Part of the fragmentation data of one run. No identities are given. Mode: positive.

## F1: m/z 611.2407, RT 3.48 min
mz  rel_int
468.1391  10000
450.1295  4529
469.1415  3130
432.1199  1416
529.3076  1405
451.1331  1372
180.0995  1234
611.2338  964
433.1128  826
159.0898  771
126.0901  722
86.0944  705
470.1556  672
229.1192  529
130.0634  518
188.0698  512
116.0696  496
498.2098  496
289.1643  479
84.0865  468
449.1185  468
573.1490  457
123.0429  452
215.0998  441
431.0182  435
576.1998  424
532.1230  413
221.0795  408

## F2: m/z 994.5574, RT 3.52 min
mz  rel_int
768.3763  10000
994.5463  5928
769.3807  3748
770.3808  784
671.3270  402
734.4010  314
243.0837  231
769.2961  199
421.2764  177
305.1873  175
508.2444  167
265.0671  163
637.2967  151
771.3884  137
204.0896  133
772.3967  133
325.2308  131
379.1918  131
221.1362  127
525.2079  127
694.1226  127
830.3392  125
440.1496  119
439.0704  117
672.3162  117

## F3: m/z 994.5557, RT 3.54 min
mz  rel_int
768.3792  10000
994.5452  5645
769.3824  3955
770.3805  1007
671.3188  330
771.3842  251
421.2757  211
992.3727  189
672.3380  181
671.4018  126
265.0715  116
574.2745  112
762.1127  112
863.4565  111
903.0262  111
735.4240  109
734.4138  107
638.3909  106

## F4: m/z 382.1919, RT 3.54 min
mz  rel_int
382.1873  10000
180.1015  3792
379.6745  1509
120.0789  1484
243.0920  1484
166.0877  1322
308.1221  1210
124.0764  1085
280.0739  1035
380.1902  1022
86.0958  948
281.0913  910
303.1758  898
335.0820  836
260.1375  786
237.1258  773
360.2452  760
364.1181  760
347.1157  748
135.0332  710
175.0474  710
244.0903  710
300.1277  710
311.0576  710

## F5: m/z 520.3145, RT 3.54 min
mz  rel_int
270.1799  10000
171.1132  4890
180.1019  2817
329.1807  2773
143.1171  2664
383.2644  2007
329.6844  1919
271.1844  1787
318.1746  1743
517.2541  1677
517.7525  1622
213.1584  1514
72.0812  1503
86.0982  1470
243.0882  1459
185.1657  1415
355.2636  1305
225.1610  1272
431.2670  1217
227.0998  1195
216.0951  1107
301.1569  987
454.2027  987
518.1503  976
70.0638  954
303.1703  921
482.1270  921
300.1712  910

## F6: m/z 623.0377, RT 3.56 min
mz  rel_int
623.0317  10000
540.0052  7830
477.9889  2274
558.0174  2251
475.9919  1380
455.9854  1281
393.9695  1242
541.0098  1129
331.9541  956
413.9768  735
415.9720  606
180.1010  404

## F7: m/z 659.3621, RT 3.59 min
mz  rel_int
229.1532  10000
333.1407  2932
659.3583  2542
493.2900  1782
228.1007  1436
429.2766  1312
376.2220  1285
493.7894  1145
315.1291  1134
650.3499  793
445.1351  771
430.2702  709
593.8060  648
657.3279  648
230.1595  643
657.1730  637
316.1226  626
334.1393  626
618.2874  576
622.0400  564
74.0594  475
650.8541  475
640.3613  458
657.4387  458
484.7807  453
585.3083  447
657.2559  447
537.3077  436

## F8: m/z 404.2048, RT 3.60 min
mz  rel_int
404.2012  10000
180.1002  831
401.6996  823
84.0789  604
384.0632  604
402.2055  566
305.1540  558
181.1040  500
292.1349  409
331.0305  364
386.0790  323
86.0949  314
116.0683  306
206.1291  306
335.1884  302
208.0955  289
277.1285  289
387.0899  285
167.0777  281
401.1987  281
234.0760  273
136.0377  269
388.7839  265
359.0895  252
275.1780  248
290.1073  248
204.0994  244
362.0257  244

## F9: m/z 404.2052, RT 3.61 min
mz  rel_int
404.2015  10000
384.0578  1185
126.0880  834
120.0803  673
401.1899  659
357.1812  540
233.0915  526
137.0620  505
331.1741  505
356.0602  498
387.0822  484
166.1269  477
153.0386  470
274.1160  463
313.1873  449
147.0757  435
385.0717  421
324.1641  407
358.0872  400

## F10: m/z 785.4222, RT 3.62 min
mz  rel_int
785.4153  10000
522.2235  690
496.2278  576
180.1020  512
221.0908  512
228.1441  505
565.5386  490
129.1013  469
290.0974  469
102.0523  448
543.3134  441
646.5984  441
491.2021  434
783.3627  434
430.1931  419
644.0233  412
746.1860  412
529.1462  405

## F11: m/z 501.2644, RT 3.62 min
mz  rel_int
501.2603  10000
488.1099  3594
180.1040  2042
498.2489  1595
498.7450  1200
499.2491  1084
215.1357  1040
156.0767  952
171.1105  859
201.1230  815
284.1992  743
359.1574  649
470.0975  638
395.1933  600
110.0685  583
347.1242  556
258.1559  495
143.1203  451
495.1811  451
438.1978  446
177.1066  435
255.1239  429
147.1143  424
120.0816  418
346.1441  418
380.1384  418
229.1544  396
301.1596  391

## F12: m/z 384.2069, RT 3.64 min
mz  rel_int
367.1315  10000
384.2036  8076
349.1201  4583
368.1299  2725
180.1031  2393
350.1208  1095
84.0805  834
381.6951  717
382.1930  613
364.0968  580
113.0664  522
133.0855  489
282.1931  489
351.1246  489
340.1968  482
339.1897  469
282.0255  463
303.1326  417
308.1038  417
152.0582  404
126.0889  398
146.0398  398
381.1908  398
162.0699  391
349.0644  391
286.1454  385
307.1527  385

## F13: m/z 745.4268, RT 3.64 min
mz  rel_int
745.4203  10000
180.1030  807
357.1852  433
568.2360  423
339.1581  370
116.0699  355
343.1605  355
411.2226  350
485.2521  350
616.3120  340
610.2646  335
518.3484  331
243.1474  321
168.0990  306
353.6756  301
600.3182  301
666.2690  301
644.0070  296
606.1937  292
617.1798  282
622.7109  282
253.1059  277
315.1018  277
383.1730  277
743.2990  277

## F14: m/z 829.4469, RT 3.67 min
mz  rel_int
829.4388  10000
205.1286  1329
180.0990  632
282.1040  441
337.1757  412
606.1978  412
495.1792  406
457.2302  383
530.7203  383
554.7213  383
69.0682  377
406.1273  366
509.2100  366
688.3961  342
732.2734  342
279.1013  337
596.1734  331

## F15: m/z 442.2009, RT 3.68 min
mz  rel_int
406.1757  10000
424.1873  5078
442.1954  4766
407.1735  3652
285.0863  3130
425.1851  1930
303.0958  1864
267.0770  1543
379.1653  1213
299.1000  908
286.0919  878
408.1706  769
388.1698  688
304.1030  638
227.0796  587
318.1508  545
299.1396  520
426.1887  500
225.0673  491
138.0934  459
150.0578  451
317.1127  449
389.1628  449
287.1031  444
239.0822  414
166.0860  412
180.1012  412
368.1546  409

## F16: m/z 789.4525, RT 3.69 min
mz  rel_int
789.4489  10000
180.0996  833
303.1673  500
785.4203  439
345.1393  422
511.3211  410
305.1830  399
116.0687  382
362.1811  382
182.1126  360
200.1059  360
787.4174  360
289.1097  354
727.2153  326
302.1445  320
741.2039  320

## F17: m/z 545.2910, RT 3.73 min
mz  rel_int
545.2854  10000
542.2788  1827
180.1021  1233
133.0856  1049
543.2950  958
542.7807  595
300.1692  551
111.0425  477
529.2535  455
543.2391  455
343.1629  437
331.1716  433
261.1243  415
223.0986  402
229.1537  398
243.1211  394
433.1859  367
303.1824  345
527.1976  341
354.1520  337
228.1256  328
528.1657  328
89.0580  323
354.2157  323
134.0858  315
166.0884  311
195.1217  311
484.1612  306

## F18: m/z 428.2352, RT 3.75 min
mz  rel_int
428.2314  10000
425.7240  1425
180.1023  1099
120.0829  687
426.2132  651
86.0955  555
370.0882  549
315.0725  468
273.0906  463
293.1697  463
303.1641  437
269.1024  412
426.7115  412
301.1620  392
83.0824  351
125.0700  351
258.0347  351
302.1100  341
382.1296  341
426.1442  341
321.1165  326
416.1629  310
273.1437  305
368.1524  305
229.1596  290
259.0738  290
385.0640  290

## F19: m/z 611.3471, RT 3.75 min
mz  rel_int
611.3436  10000
470.2644  8916
486.2598  6997
345.1810  4983
344.1729  2357
471.2683  2233
487.2604  1693
343.1654  1477
346.1826  1227
609.3279  1208
180.1003  652
468.2525  538
166.0862  477
485.2525  442
347.1887  397
488.2684  388
469.2523  366
608.3115  366
472.2766  352
181.1048  346
484.2441  277
86.0983  266
303.1684  265
210.1141  252
327.1645  192
126.0911  183
98.0598  174
466.2383  158

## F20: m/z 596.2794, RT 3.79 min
mz  rel_int
180.1019  10000
292.0956  6182
275.1380  2637
293.0984  1295
593.3143  1080
593.2162  1025
156.0752  945
305.1833  890
596.2812  881
273.2177  810
129.1011  778
290.0800  762
181.1035  754
482.2605  723
557.1038  691
575.2163  659
306.1877  643
198.0648  635
276.1308  620
293.1482  620
530.5336  620
274.0844  612
70.0629  596
297.1425  588
289.0958  572
184.0421  556
434.1431  556
325.1640  548

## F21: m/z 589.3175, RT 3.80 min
mz  rel_int
589.3110  10000
586.3028  1683
586.8060  626
133.0844  358
573.1257  321
587.3023  294
180.1026  250
578.8146  191
587.2147  171
305.1853  169
349.1911  159
587.8110  149
586.2273  148
89.0596  142
126.0896  126
481.2730  116
217.1035  111
177.1120  107
437.2338  107
305.1570  101
574.1298  101
460.2083  100
319.1247  97
557.7191  97
287.1514  96
327.2095  95
393.2092  95
261.1274  94

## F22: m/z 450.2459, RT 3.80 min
mz  rel_int
450.2444  10000
448.2277  2007
180.1007  1556
330.1262  1000
293.1842  887
126.0901  831
210.1165  824
355.1290  676
448.1306  669
432.1532  662
288.1363  641
377.1097  613
430.1090  606
133.0821  591
202.0916  591
320.1087  556
329.1466  556
181.1122  542
171.0917  528
371.1451  514
86.0943  486
120.0790  486
230.1303  486
329.1196  479
448.7282  479
229.1544  472
412.0866  472
130.0855  451

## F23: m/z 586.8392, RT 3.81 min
mz  rel_int
133.0860  10000
180.1001  7043
89.0582  6497
305.1574  6133
573.1249  5914
177.1118  5109
460.2043  4927
394.2144  4709
203.0908  4015
462.7234  3321
585.2960  3285
173.0812  3176
199.1013  3176
84.0448  3066
437.2274  3030
226.0645  2957
568.1216  2957
584.2574  2957
356.2270  2846
136.0754  2773
349.1841  2773
362.1477  2664
552.6877  2591
181.1038  2555
181.0627  2445
263.1361  2409
219.1348  2373
132.1114  2336

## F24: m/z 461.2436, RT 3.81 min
mz  rel_int
180.1009  10000
181.1058  2081
126.0897  1248
157.0577  982
86.0975  927
446.0951  815
186.1668  649
420.1386  649
97.0389  624
163.0717  605
166.0888  587
344.1638  507
124.0748  500
197.1280  500
428.0883  494
139.0503  488
275.1026  469
336.0493  420
343.9883  414
105.0722  389
136.0762  389
292.1209  383
446.1860  383
386.0880  377
84.0420  370
309.0941  370
349.1677  370
138.0864  364

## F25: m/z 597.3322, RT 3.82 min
mz  rel_int
180.1015  10000
275.1391  2465
293.1490  1571
597.3301  1429
181.1049  869
86.0952  635
276.1423  500
294.1546  486
89.0584  418
133.0841  356
579.3141  349
120.0804  346
305.1873  341
126.0920  331
349.1781  319
580.3212  314
217.1020  274
393.2034  261
595.3475  257
595.2170  251
581.1099  249
444.2148  244
581.2703  242
503.2464  222
156.0743  214
168.1082  202
81.0341  199
345.1875  194

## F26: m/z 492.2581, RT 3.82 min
mz  rel_int
492.2549  10000
180.1014  2372
489.2352  866
412.3195  728
187.0542  589
126.0914  530
261.1606  485
251.0962  475
188.0480  446
429.0960  436
203.0853  431
314.1045  391
95.0481  376
210.1137  376
446.0954  376
70.0667  371
230.1578  371
181.1019  361
220.9299  356
365.1407  356
471.2584  356
178.0588  352
86.0948  347
236.8402  337
391.2106  337
229.1527  332
185.0921  327
193.0878  327

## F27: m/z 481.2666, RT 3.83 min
mz  rel_int
180.1022  10000
296.9974  2510
305.1879  2267
181.1043  1584
177.1080  1273
153.0406  1243
347.1746  872
328.1119  834
126.0884  804
189.1181  804
120.0811  758
481.2672  667
419.1818  652
479.2106  622
360.1274  614
201.1265  599
348.1953  599
318.1573  591
156.0751  576
301.0987  576
359.1550  576
478.2475  576
451.1946  569
350.1831  554
166.0840  538
464.1867  531
305.1603  523
110.0688  515

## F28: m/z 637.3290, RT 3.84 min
mz  rel_int
344.1723  10000
637.3227  3979
343.1647  3684
469.2561  2452
345.1765  2124
512.2385  1379
470.2603  759
513.2437  432
468.2482  295
633.8389  259
346.1771  255
180.1015  170
634.3408  156
271.1462  121

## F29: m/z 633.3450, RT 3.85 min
mz  rel_int
633.3366  10000
344.1717  6870
469.2557  6289
512.2396  3330
343.1651  2571
630.3344  1838
630.8353  1422
470.2639  1296
468.2523  1049
631.2131  1016
133.0858  944
631.3302  600
180.1009  579
89.0580  561
631.8316  452
345.1769  434
513.2429  428
177.1126  344
303.1636  323
419.2112  313
126.0918  307
384.2123  301
622.3497  301
437.2367  286
287.1460  283
239.1485  247
243.1250  244
321.1433  238

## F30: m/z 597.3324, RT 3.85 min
mz  rel_int
180.1012  10000
275.1402  3674
181.1043  1475
293.1500  907
305.1838  862
437.2352  822
133.0847  676
276.1403  668
393.2134  640
452.1403  571
317.1146  555
126.0913  547
168.1019  433
595.3307  429
525.2836  401
306.1896  381
242.1486  377
349.1868  377
277.1443  356
300.1016  340
357.1775  340
579.3020  340
220.0614  336
344.1688  336
280.1165  332
84.0797  324
261.1354  304
311.1365  304

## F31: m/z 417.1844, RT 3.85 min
mz  rel_int
188.0706  10000
107.0484  9541
294.1118  2654
130.0641  2091
383.1028  2059
189.0734  1553
146.0579  1541
401.1136  1388
234.0899  1339
144.0785  1235
180.1016  1094
126.0904  923
218.0840  917
248.1130  917
131.0687  892
384.0600  691
151.0358  593
238.0746  587
182.0622  538
242.0739  501
358.2145  501
136.0790  471
154.0696  471
384.1223  458
119.0691  440
108.0436  428
355.1042  422
147.1134  410

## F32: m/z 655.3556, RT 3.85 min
mz  rel_int
655.3521  10000
652.3367  2061
652.8433  1044
653.3510  590
653.8495  408
180.1038  386
653.1350  345
653.3014  329
229.1120  317
177.1102  285
637.2993  276
359.1773  273
640.2739  267
287.1434  263
520.2548  254
643.2272  238
265.1413  223
646.2509  216
154.0532  213
307.1469  210
616.3946  207
641.3273  207
120.0835  201
126.0950  201
461.2432  201
180.0768  194
295.1679  191
415.2198  191

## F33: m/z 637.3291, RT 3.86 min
mz  rel_int
344.1729  10000
637.3224  3350
343.1646  3184
345.1762  2184
469.2563  1744
512.2383  1229
633.8381  831
470.2629  618
180.1012  569
513.2399  447
634.3385  443
468.2462  226
634.8399  162
346.1774  153
271.1435  114
319.1272  109
471.2629  106
635.3381  102

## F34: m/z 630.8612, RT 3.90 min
mz  rel_int
133.0845  10000
177.1109  6123
89.0578  5518
180.1024  5474
375.1997  3125
195.1209  2759
629.2482  2715
287.1444  2500
197.1037  2413
303.1675  2219
120.0820  2134
293.1816  2091
573.2746  2091
217.1029  2026
219.1200  2004
627.3275  2004
87.0433  1940
301.1613  1853
613.1871  1810
508.2476  1768
628.2849  1768
459.2172  1724
325.1905  1681
566.5791  1681
155.0678  1659
300.1658  1659
629.2057  1638
341.2172  1594

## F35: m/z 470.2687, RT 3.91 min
mz  rel_int
345.1805  10000
344.1716  3987
470.2638  2507
346.1841  2277
166.0858  1453
180.1009  1012
126.0897  713
156.0778  699
285.1582  677
110.0698  594
83.0855  472
271.1433  341
343.1652  338
124.0756  318
286.1646  310
468.3023  292
347.1877  285
272.1526  264
152.0695  255
468.2467  214
178.0838  206
327.1671  197
167.0904  187
134.0945  175
181.1045  174
108.0792  168
213.1367  163
182.0932  133

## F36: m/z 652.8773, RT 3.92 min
mz  rel_int
133.0861  10000
180.0999  7690
177.1139  6863
229.1548  5531
481.2604  4026
341.1494  3792
89.0600  3666
305.1526  3200
439.2891  2945
214.1190  2860
303.1700  2839
419.2229  2713
375.1982  2692
644.3564  2584
650.2263  2437
649.3148  2395
221.1389  2374
424.2506  2352
504.1089  2310
486.0925  2289
217.1063  2203
311.1747  2203
261.1268  2161
440.2863  2140
243.1185  1949
283.1761  1822
331.1756  1737
613.3373  1737

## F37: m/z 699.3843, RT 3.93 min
mz  rel_int
699.3763  10000
696.3712  1956
696.8684  882
180.1014  816
644.0027  766
133.0843  762
697.8716  685
697.2637  547
303.1679  528
177.1134  470
696.1875  400
697.3243  374
305.1575  362
525.2817  358
349.1862  350
291.1802  296
393.2040  296
688.3887  293
668.3232  289
233.1442  285
404.4014  285
569.3113  273
131.0707  266
229.1437  266
481.2598  262
503.2378  258
471.2668  254
479.1503  254

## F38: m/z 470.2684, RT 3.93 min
mz  rel_int
345.1806  10000
470.2650  3374
346.1844  2279
344.1727  1698
166.0853  1494
285.1592  804
180.1019  615
126.0905  609
83.0841  461
347.1869  333
178.0862  319
272.1490  314
110.0707  283
286.1647  271
271.1448  221
303.1706  196
194.0814  174
152.0686  169
181.1055  148
167.0897  145
134.0960  145
156.0749  137
120.0803  134
343.1624  128
435.1577  123
124.0753  121
330.1595  115
327.1725  105

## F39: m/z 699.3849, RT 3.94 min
mz  rel_int
699.3770  10000
696.3712  1586
177.1108  729
696.8619  729
321.1797  604
679.3110  596
697.2869  557
133.0826  497
697.2607  489
116.0691  467
437.2392  420
631.2010  407
459.2267  369
331.1790  360
644.0084  356
697.3646  356
349.1812  352
569.3308  339
505.6892  334
229.1563  309
89.0583  304
279.1425  304
671.1492  300
113.0568  283
562.1360  283
478.7085  279
283.1779  270
305.1889  270

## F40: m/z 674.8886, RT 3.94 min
mz  rel_int
133.0850  10000
177.1107  7118
89.0594  5669
666.8753  4778
305.1562  4216
437.2390  4159
305.1830  3753
261.1303  2708
343.1707  2534
672.3106  2456
349.1840  2399
666.3616  2399
180.0991  2379
481.2673  2225
667.3766  2089
505.2514  1895
653.3329  1838
221.1427  1818
393.2108  1702
331.1756  1664
622.0265  1664
372.2002  1625
252.1190  1548
555.4021  1548
244.1346  1528
126.0944  1508
671.7515  1490
673.2197  1392

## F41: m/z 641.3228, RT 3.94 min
mz  rel_int
180.1011  10000
641.3165  1818
303.1680  1594
181.1034  1094
333.0638  933
337.1400  833
321.1795  732
623.2575  704
319.1297  671
638.3234  590
305.1871  585
320.1318  571
470.2602  518
639.3278  514
273.1590  495
602.0178  461
283.1768  457
322.1842  438
168.1086  423
638.2625  419
215.1406  409
330.1624  409
344.1717  399
209.0944  390
349.1913  390
89.0584  357
329.1481  357
609.3184  352

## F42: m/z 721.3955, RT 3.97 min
mz  rel_int
721.3886  10000
321.1797  2944
133.0853  2678
718.8821  2566
719.3668  1877
86.0943  1572
180.1030  1439
343.1627  1239
365.1480  979
305.1866  964
293.1849  942
303.1669  927
718.3844  838
221.1354  720
719.2974  698
719.2519  690
327.1951  675
685.3311  675
653.3505  623
306.1903  601
481.1638  586
304.1732  579
718.2338  571
669.2490  556
87.0423  549
719.8741  549
281.1038  542
302.1565  534

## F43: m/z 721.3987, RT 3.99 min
mz  rel_int
721.3902  10000
718.3805  1504
180.0994  1060
718.8881  1014
133.0862  939
177.1124  873
89.0603  540
710.3956  399
718.3176  365
305.1887  362
719.3837  339
710.8935  333
525.2880  324
283.1732  307
287.1460  299
510.3123  299
87.0461  281
252.1246  276
321.1850  270
719.8493  256
639.6961  244
278.0634  235
463.2570  224
196.0884  221
349.1885  215
545.1769  212
415.2514  210
437.2402  207

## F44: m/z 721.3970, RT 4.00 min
mz  rel_int
721.3910  10000
718.3814  2008
718.8837  930
719.3747  623
133.0846  514
89.0591  385
180.1037  354
177.1093  347
719.8841  339
710.3990  335
437.2390  244
221.1381  237
710.8961  220
393.2171  205
349.1845  191
481.2627  191
305.1809  186
199.0958  162
525.2775  162
343.1724  150
304.1794  143
335.1760  138
363.2063  138
175.0995  136
273.1252  134
196.0987  132
90.0618  131
719.2154  131

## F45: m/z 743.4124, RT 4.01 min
mz  rel_int
743.4066  10000
740.8971  2766
740.3939  2642
133.0839  1995
741.3879  1639
305.1856  1241
301.1606  1060
177.1102  1043
180.1019  1043
303.1662  878
327.1986  869
732.9123  869
89.0587  811
741.3129  753
134.0892  695
371.2280  671
724.2847  629
487.3596  612
213.1635  596
740.2542  563
741.2067  563
741.2555  555
470.1743  546
723.1590  546
560.3246  538
607.2634  538
131.0732  530
283.1670  530

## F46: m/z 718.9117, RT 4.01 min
mz  rel_int
133.0848  10000
177.1110  3215
180.1013  3176
305.1553  3156
525.2894  3116
221.1333  2980
710.8964  2744
569.3215  2568
89.0583  2509
137.0588  2451
481.2599  2176
613.3305  2137
321.1763  2097
155.0686  2038
166.0915  1961
331.1724  1862
219.1255  1823
293.1836  1823
303.1666  1706
715.2869  1647
107.0642  1548
716.3655  1490
394.2172  1470
463.2422  1470
87.0439  1450
657.3694  1450
365.1439  1432
716.2900  1432

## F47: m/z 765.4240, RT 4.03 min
mz  rel_int
765.4171  10000
177.1123  2849
305.1865  2795
762.3730  2524
303.1712  2228
133.0872  1976
763.3840  1941
116.0692  1302
180.0997  1267
762.9083  1168
460.2047  1132
89.0574  1114
644.0058  1015
763.3146  853
393.2085  809
736.2192  809
444.2192  755
762.2556  737
86.0941  710
623.3199  656
327.1962  638
577.2545  629
159.0759  611
178.1133  584
551.8188  566
574.7390  566
447.2113  539
301.1532  530

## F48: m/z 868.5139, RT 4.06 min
mz  rel_int
868.5068  10000
180.1040  672
532.2363  384
866.3579  229
86.0958  226
773.6958  210
848.2656  210
587.2740  207
243.0424  190
227.0970  182
604.0129  182
305.1897  180
834.0941  180
866.4545  180
623.3802  174
506.2182  171
342.1577  169
454.1033  169
633.8594  169
641.3771  169
865.4246  166
796.2190  163
853.3514  163
426.2143  161
671.5062  158
211.1130  155
818.6589  155
826.2423  155

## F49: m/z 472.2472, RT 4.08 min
mz  rel_int
180.1015  10000
347.1598  1643
345.1811  1009
181.1054  818
303.1663  772
124.0738  624
120.0791  532
168.0646  486
182.1036  411
166.0854  368
469.3102  365
86.0955  348
99.9839  335
346.1871  329
126.0896  325
470.2783  322
96.0823  306
357.1132  306
178.0893  299
210.1085  299
109.1018  289
221.1331  279
348.1678  279
457.1888  279
202.0825  227
319.1645  227
301.1438  223
291.1201  220

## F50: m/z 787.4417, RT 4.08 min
mz  rel_int
787.4299  10000
784.4301  1735
784.9335  1000
133.0836  900
177.1107  840
785.3704  616
785.4315  557
525.2953  539
776.4427  533
261.1350  527
644.0058  503
89.0587  468
243.1191  456
720.0706  456
774.3337  456
349.1843  444
603.2784  420
86.0928  409
623.3014  397
235.1651  391
180.1055  385
622.0446  385
483.1894  355
784.2481  355
497.7312  349
562.6976  349
219.1303  343
770.2966  343

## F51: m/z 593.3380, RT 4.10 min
mz  rel_int
344.1727  10000
343.1650  6567
468.2486  5728
593.3340  5337
345.1792  4761
469.2565  2944
470.2620  2128
180.1011  1247
591.3179  991
346.1822  977
471.2679  865
466.2319  362
126.0897  359
467.2323  265
301.1517  247
166.0868  213
472.2657  202
325.1503  200
327.1675  170
444.2130  169
136.0766  166
468.1964  130
271.1416  126
255.0505  118
138.0916  113
577.2538  111
84.0428  108
70.0639  107

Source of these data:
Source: Homo sapiens
MS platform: maXis
Preparation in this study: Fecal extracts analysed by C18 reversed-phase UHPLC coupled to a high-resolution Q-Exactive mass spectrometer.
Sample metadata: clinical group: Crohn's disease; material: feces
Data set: IBD Severity Part 2 Human Samples
Tags: Human, IBD, Fecal, Serum
